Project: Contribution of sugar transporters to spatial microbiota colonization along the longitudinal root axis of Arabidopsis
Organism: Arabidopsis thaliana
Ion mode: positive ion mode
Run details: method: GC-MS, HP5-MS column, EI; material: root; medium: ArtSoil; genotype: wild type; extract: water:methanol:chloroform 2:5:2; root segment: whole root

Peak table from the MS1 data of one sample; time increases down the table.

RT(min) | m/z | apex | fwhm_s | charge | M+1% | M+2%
25.37 | 207.164 | 2.9e3 | 7 | - | - | -
25.37 | 343.046 | 3.3e3 | 13 | - | - | -
25.38 | 267.015 | 5.2e3 | 2 | - | - | -
25.38 | 221.092 | 5.0e3 | 5 | - | - | -
25.41 | 193.003 | 4.0e3 | 5 | - | - | -
25.42 | 331.077 | 4.6e3 | 2 | - | - | -
25.43 | 328.042 | 2.9e3 | 1 | - | - | -
25.49 | 207.167 | 2.8e3 | 2 | - | - | -
25.54 | 193.001 | 4.2e3 | 10 | - | - | -
25.55 | 328.039 | 2.8e3 | 2 | - | - | -
25.59 | 328.040 | 2.9e3 | 2 | - | - | -
25.60 | 267.017 | 5.6e3 | 12 | - | - | -
25.60 | 343.045 | 3.4e3 | 2 | - | - | -
25.61 | 503.124 | 4.8e3 | 5 | 1 | 52 | -
25.61 | 355.082 | 1.6e4 | 5 | 1 | 36 | 24
25.61 | 207.165 | 3.1e3 | 11 | - | - | -
25.62 | 221.091 | 1.1e4 | 4 | 1 | 26 | 15
25.62 | 267.015 | 6.3e3 | 5 | - | - | -
25.62 | 295.112 | 3.0e3 | 4 | - | - | -
25.62 | 431.101 | 3.8e3 | 7 | 1 | 38 | -
25.64 | 217.107 | 2.8e3 | 9 | 1 | 26 | -
25.66 | 328.044 | 2.8e3 | 2 | - | - | -
25.68 | 329.044 | 2.7e3 | 7 | - | - | -
25.69 | 316.210 | 4.3e3 | 3 | 1 | 13 | -
25.69 | 663.470 | 2.9e3 | 3 | 1 | 26 | -
25.70 | 647.446 | 9.1e3 | 3 | 1 | 46 | -
25.70 | 662.470 | 4.7e3 | 4 | - | - | -
25.73 | 193.005 | 3.6e3 | 2 | - | - | -
25.76 | 217.107 | 2.8e3 | 4 | - | - | -
25.77 | 255.027 | 2.9e3 | 5 | - | - | -
25.79 | 328.046 | 2.7e3 | 1 | - | - | -
25.79 | 193.003 | 4.1e3 | 5 | - | - | -
25.80 | 207.166 | 3.0e3 | 11 | - | - | -
25.83 | 343.045 | 3.2e3 | 7 | - | - | -
25.94 | 328.040 | 2.7e3 | 1 | - | - | -
